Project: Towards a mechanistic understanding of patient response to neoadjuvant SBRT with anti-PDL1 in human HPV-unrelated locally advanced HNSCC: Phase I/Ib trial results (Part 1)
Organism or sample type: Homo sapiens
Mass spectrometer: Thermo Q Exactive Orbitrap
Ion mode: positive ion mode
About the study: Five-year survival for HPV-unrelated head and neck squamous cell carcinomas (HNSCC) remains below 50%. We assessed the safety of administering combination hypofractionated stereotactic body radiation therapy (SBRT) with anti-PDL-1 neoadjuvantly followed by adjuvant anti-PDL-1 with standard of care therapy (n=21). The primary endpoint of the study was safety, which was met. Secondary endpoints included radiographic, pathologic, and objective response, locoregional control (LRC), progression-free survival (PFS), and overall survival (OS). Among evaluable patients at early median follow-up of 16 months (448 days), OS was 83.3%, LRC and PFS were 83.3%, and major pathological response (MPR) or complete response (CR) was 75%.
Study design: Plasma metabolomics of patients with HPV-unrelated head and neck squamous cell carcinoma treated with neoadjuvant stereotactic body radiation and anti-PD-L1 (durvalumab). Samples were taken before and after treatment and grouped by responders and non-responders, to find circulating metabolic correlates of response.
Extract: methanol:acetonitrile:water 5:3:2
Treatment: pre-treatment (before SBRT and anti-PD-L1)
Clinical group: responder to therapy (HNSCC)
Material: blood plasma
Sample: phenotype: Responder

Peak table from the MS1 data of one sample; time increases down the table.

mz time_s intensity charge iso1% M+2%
357.066 277 2.3e4 - - -
510.185 277 2.1e4 - - -
71.061 277 1.8e4 - - -
211.169 278 1.8e4 - - -
99.014 278 7.9e4 - - -
188.100 278 2.3e4 - - -
126.956 278 2.2e4 - - -
170.118 278 2.1e4 - - -
219.966 278 2.1e4 - - -
175.024 278 1.9e4 - - -
115.095 279 2.1e4 - - -
221.154 280 2.3e4 - - -
159.065 280 2.1e4 - - -
369.351 280 1.9e4 - - -
73.029 280 2.1e4 - - -
194.081 281 2.2e4 - - -
107.071 281 2.1e4 - - -
71.061 281 1.8e4 - - -
137.133 281 1.8e4 - - -
142.939 281 2.0e4 - - -
236.998 282 2.1e4 - - -
109.065 282 2.1e4 - - -
193.122 282 2.0e4 - - -
106.992 282 1.8e4 - - -
85.085 282 1.7e4 - - -
110.522 283 1.0e5 - - -
193.034 283 2.5e4 - - -
76.077 283 2.3e4 - - -
131.070 283 2.0e4 - - -
100.087 283 2.0e4 - - -
147.029 283 2.0e4 - - -
349.017 283 2.3e4 - - -
117.935 283 2.5e4 - - -
83.040 283 2.2e4 - - -
130.123 283 2.2e4 - - -
113.097 284 2.0e4 - - -
163.060 284 3.1e4 - - -
287.149 285 2.2e4 - - -
125.024 285 1.9e4 - - -
332.206 285 3.1e4 - - -
391.108 285 3.0e4 - - -
510.185 285 2.7e4 - - -
155.991 285 2.6e4 - - -
113.017 285 2.6e4 - - -
235.133 285 2.5e4 - - -
359.028 285 2.4e4 - - -
118.034 285 2.3e4 - - -
127.967 285 2.2e4 - - -
198.001 285 2.2e4 - - -
90.977 285 2.0e4 - - -
168.102 285 1.9e4 - - -
146.118 286 9.6e4 - - -
156.042 286 7.2e4 - - -
268.978 286 2.7e4 - - -
236.939 286 2.4e4 - - -
193.989 286 2.4e4 - - -
118.066 286 2.4e4 - - -
164.067 286 2.3e4 - - -
138.091 286 2.3e4 - - -
140.982 286 2.1e4 - - -
125.038 286 2.9e4 - - -
224.128 286 1.9e4 - - -
219.966 287 2.5e4 - - -
143.082 287 2.5e4 - - -
174.991 287 2.4e4 - - -
129.102 287 2.2e4 - - -
150.027 287 2.6e4 - - -
538.145 287 3.1e4 - - -
667.176 287 3.0e4 - - -
521.137 287 2.6e4 - - -
174.977 287 2.3e4 - - -
98.014 287 2.2e4 - - -
120.066 287 2.2e4 - - -
80.025 287 2.0e4 - - -
612.161 288 1.9e4 - - -
141.102 289 2.7e4 - - -
146.030 289 2.5e4 - - -
199.133 289 2.3e4 - - -
129.055 289 3.3e5 - - -
154.086 289 2.8e5 - - -
111.044 289 2.4e5 - - -
112.076 289 1.8e5 - - -
128.107 289 1.5e5 - - -
122.060 289 1.5e5 - - -
109.029 289 1.3e5 - - -
126.092 289 6.7e4 - - -
142.123 289 6.6e4 - - -
168.102 289 3.9e4 - - -
145.041 289 3.6e4 - - -
174.113 289 2.9e4 - - -
113.097 289 2.8e4 - - -
109.065 289 2.4e4 - - -
184.097 289 2.4e4 - - -
297.242 289 2.3e4 - - -
107.071 289 2.2e4 - - -
111.541 290 3.2e4 - - -
269.247 290 2.2e4 - - -
102.536 291 1.1e5 - - -
658.224 291 2.5e4 - - -
121.966 291 1.7e4 - - -
68.994 291 2.2e4 - - -
193.122 291 2.0e4 - - -
151.937 291 4.0e4 - - -
268.978 291 2.8e4 - - -
125.961 291 2.7e4 - - -
140.982 291 2.5e4 - - -
149.953 291 2.4e4 - - -
435.170 291 2.3e4 - - -
118.035 291 2.2e4 - - -
164.067 291 2.2e4 - - -
211.169 291 2.2e4 - - -
224.128 291 2.1e4 - - -
181.988 291 2.0e4 - - -
359.028 291 1.8e4 - - -
90.977 292 2.0e4 - - -
133.097 292 1.9e4 - - -
204.087 293 2.2e4 - - -
82.015 293 2.1e4 - - -
253.216 293 1.9e4 - - -
111.522 293 3.1e4 - - -
165.983 294 2.1e4 - - -
154.086 294 3.4e5 - - -
129.055 294 2.8e5 - - -
122.060 294 1.6e5 - - -
109.029 294 1.0e5 - - -
154.123 294 5.0e4 - - -
111.064 294 2.7e4 - - -
109.065 294 2.3e4 - - -
196.126 294 2.2e4 - - -
187.133 294 2.1e4 - - -
96.045 294 1.7e5 - - -
95.061 294 4.4e4 - - -
81.034 294 2.8e4 - - -
113.096 294 2.5e4 - - -
200.128 294 2.2e4 - - -
137.132 294 2.0e4 - - -
193.989 295 2.5e4 - - -
172.206 295 2.0e4 - - -
200.991 296 2.7e4 - - -
121.040 296 2.6e4 - - -
118.035 296 2.6e4 - - -
129.139 296 2.5e4 - - -
176.030 296 2.1e4 - - -
153.998 296 2.4e4 - - -
118.066 296 2.2e4 - - -
658.224 296 2.2e4 - - -
108.518 297 2.6e4 - - -
83.040 297 2.3e4 - - -
165.983 298 2.5e4 - - -
73.029 298 2.1e4 - - -
